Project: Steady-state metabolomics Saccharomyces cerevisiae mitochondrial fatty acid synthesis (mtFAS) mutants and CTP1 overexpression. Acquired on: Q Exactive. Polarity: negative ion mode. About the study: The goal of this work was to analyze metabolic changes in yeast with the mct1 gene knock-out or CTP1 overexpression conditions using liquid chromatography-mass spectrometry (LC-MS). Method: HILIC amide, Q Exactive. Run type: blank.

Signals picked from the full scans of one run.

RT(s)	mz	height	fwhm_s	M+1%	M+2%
153	94.005	1.5e6	2	-	-
153	137.036	3.3e6	3	-	-
153	151.051	2.0e6	7	-	-
153	96.009	1.8e6	3	-	-
153	127.052	1.4e6	10	-	-
153	86.025	1.4e6	4	-	-
153	82.041	3.5e6	1	-	-
153	163.052	1.5e6	16	-	-
154	219.089	1.7e6	17	-	-
154	232.084	1.6e6	6	-	-
155	82.030	6.6e6	2	-	-
155	98.025	3.7e6	3	-	-
155	125.036	3.0e6	3	-	-
155	152.047	2.6e6	3	-	-
155	190.062	2.4e6	7	-	-
155	139.052	1.9e6	3	-	-
155	110.025	1.8e6	13	-	-
155	122.025	1.5e6	14	-	-
155	100.004	1.3e6	3	-	-
155	81.046	4.6e6	3	-	-
156	134.895	8.3e6	1	-	-
156	136.892	2.0e6	2	-	-
156	82.030	7.0e6	3	-	-
156	82.041	6.3e6	2	-	-
156	81.046	5.5e6	3	-	-
156	94.030	2.6e6	9	-	-
157	118.005	2.2e6	3	-	-
157	103.018	1.4e6	2	-	-
157	148.063	1.3e6	3	-	-
158	82.030	7.6e6	1	-	-
158	82.041	5.3e6	1	-	-
158	134.895	4.0e6	1	-	-
158	141.021	3.7e6	1	-	-
158	108.021	3.6e6	6	-	-
158	176.047	2.3e6	11	-	-
158	124.015	1.6e6	1	-	-
159	192.078	1.4e6	11	-	-
159	258.099	1.5e6	14	-	-
160	82.041	3.4e6	1	-	-
161	82.041	6.7e6	1	-	-
162	82.030	6.8e6	1	-	-
162	106.045	3.4e6	3	-	-
162	110.044	1.8e6	4	-	-
162	106.046	1.7e6	1	-	-
162	103.018	1.3e6	1	-	-
163	230.105	3.9e6	8	-	-
163	164.083	2.9e6	14	-	-
163	122.073	1.9e6	18	-	-
163	177.078	8.2e6	12	-	-
163	201.078	6.6e6	8	-	-
163	174.067	5.8e6	8	-	-
163	81.046	5.6e6	4	-	-
163	138.067	5.3e6	8	-	-
163	119.062	5.1e6	23	-	-
163	197.083	4.7e6	15	20	-
163	226.073	4.1e6	5	-	-
163	172.052	4.1e6	6	-	-
163	203.094	3.8e6	13	-	-
163	176.083	3.6e6	13	-	-
163	178.062	3.0e6	13	-	-
163	129.046	2.7e6	8	-	-
163	215.094	2.7e6	13	-	-
163	179.058	2.3e6	4	-	-
163	217.073	2.3e6	10	-	-
163	186.067	2.2e6	12	-	-
163	236.094	2.2e6	3	-	-
163	282.111	2.1e6	5	-	-
163	167.036	2.1e6	6	-	-
163	149.036	2.1e6	18	-	-
163	180.078	1.9e6	4	-	-
163	281.115	1.9e6	2	-	-
163	123.068	1.9e6	4	-	-
163	189.042	1.8e6	3	-	-
163	110.073	1.8e6	4	-	-
163	160.088	1.7e6	11	-	-
163	183.031	1.7e6	3	-	-
163	221.058	1.7e6	3	-	-
163	246.099	1.5e6	3	-	-
163	279.100	1.4e6	3	-	-
163	143.049	1.4e6	4	-	-
163	227.094	1.3e6	5	-	-
164	191.058	3.2e6	6	-	-
164	199.099	2.1e6	8	-	-
164	193.073	1.8e6	18	-	-
164	224.058	1.7e6	5	-	-
164	188.083	1.7e6	9	-	-
164	133.045	1.3e6	2	-	-
164	121.041	7.2e6	14	-	-
164	82.030	6.3e6	2	-	-
164	141.021	5.3e6	3	-	-
164	135.057	4.8e6	28	-	-
164	97.041	3.4e6	8	-	-
164	213.078	3.4e6	12	-	-
164	102.010	2.7e6	1	-	-
164	103.018	2.2e6	2	-	-
164	140.026	1.9e6	5	-	-
164	134.040	1.7e6	4	-	-
164	254.105	1.5e6	11	-	-
164	148.015	1.4e6	4	-	-
165	111.020	3.1e6	8	-	-
165	128.026	1.5e6	3	-	-
165	255.233	1.8e6	3	-	-
165	283.264	1.7e6	3	-	-
167	124.015	2.9e6	1	-	-
167	145.016	2.7e6	2	-	-
167	102.010	2.4e6	1	-	-
167	133.016	1.9e6	2	-	-
167	133.060	3.4e6	18	-	-
167	82.030	6.9e6	4	-	-
167	95.062	1.4e6	7	-	-
168	216.089	7.6e6	2	13	-
168	82.041	7.6e6	3	-	-
168	228.089	6.3e6	12	-	-
168	81.046	6.3e6	4	-	-
168	134.073	5.3e6	11	-	-
168	222.078	4.5e6	2	-	-
168	255.100	4.3e6	3	-	-
168	253.084	3.8e6	2	-	-
168	242.105	3.5e6	13	-	-
168	267.100	3.4e6	2	-	-
168	176.094	3.1e6	3	-	-
168	244.084	2.2e6	2	-	-
168	209.083	2.2e6	2	-	-
168	93.046	2.0e6	15	-	-
168	261.089	1.9e6	4	-	-
168	211.063	1.8e6	8	-	-
168	266.079	1.6e6	3	-	-
168	284.126	1.5e6	12	-	-
168	179.094	1.5e6	12	-	-
168	186.086	1.4e6	6	-	-
168	285.110	1.3e6	5	-	-
168	152.083	1.3e6	8	-	-
168	256.084	1.3e6	9	-	-
168	207.089	1.3e6	12	-	-
168	224.094	5.4e6	8	-	-
168	199.063	5.4e6	2	-	-
168	212.058	4.4e6	2	-	-
168	204.089	3.8e6	9	-	-
168	170.072	3.7e6	8	-	-
168	218.105	2.8e6	7	-	-
168	265.120	2.3e6	2	-	-
168	306.111	1.6e6	3	-	-
168	249.089	3.9e6	2	-	-
168	226.093	1.9e6	2	-	-
168	252.089	1.3e6	3	-	-
169	131.041	4.3e6	2	-	-
169	119.045	3.1e6	2	-	-
169	198.042	2.8e6	2	-	-
169	186.042	2.7e6	2	-	-
169	77.014	2.6e6	2	-	-
169	114.010	2.4e6	4	-	-
169	173.066	2.2e6	2	-	-
169	279.111	2.2e6	2	-	-
169	265.084	2.0e6	2	-	-
169	194.047	1.8e6	2	-	-
169	168.057	1.7e6	2	-	-
169	218.068	1.6e6	11	-	-
169	220.063	1.6e6	2	-	-
169	123.032	1.6e6	2	-	-
169	206.047	1.5e6	4	-	-
169	117.021	5.9e6	2	-	-
169	141.021	5.6e6	2	-	-
169	144.044	4.4e6	2	-	-
169	118.005	4.2e6	2	-	-
169	121.028	4.1e6	2	-	-
169	144.020	4.0e6	2	-	-
169	156.032	2.8e6	2	-	-
169	102.010	2.6e6	2	-	-
169	133.016	2.6e6	2	-	-
169	90.013	2.3e6	3	-	-
169	168.032	2.0e6	3	-	-
169	121.056	1.8e6	2	-	-
169	136.015	1.7e6	11	-	-
169	184.071	1.5e6	4	-	-
169	201.042	1.4e6	2	-	-
169	174.031	1.4e6	2	-	-
169	229.073	1.4e6	14	-	-
169	92.029	1.3e6	3	-	-
169	124.015	5.0e6	2	-	-
169	101.000	1.5e6	4	-	-
169	204.053	1.3e6	3	-	-
170	81.046	3.7e6	1	-	-
171	344.137	1.7e6	10	-	-
171	183.042	1.5e6	3	-	-
171	82.041	5.7e6	2	-	-
171	185.058	2.0e6	2	-	-
171	184.071	1.5e6	3	-	-
171	124.056	1.3e6	9	-	-
172	223.074	7.8e6	3	-	-
172	239.105	7.2e6	2	-	-
172	227.105	5.9e6	6	14	-
172	266.116	5.9e6	2	15	-
172	188.094	5.7e6	7	-	-
172	181.052	5.2e6	7	-	-
172	251.105	5.2e6	3	-	-
172	81.046	5.1e6	8	-	-
172	278.116	4.7e6	2	17	-
172	162.079	4.6e6	8	-	-
172	238.085	4.6e6	2	-	-
172	241.084	4.6e6	3	-	-
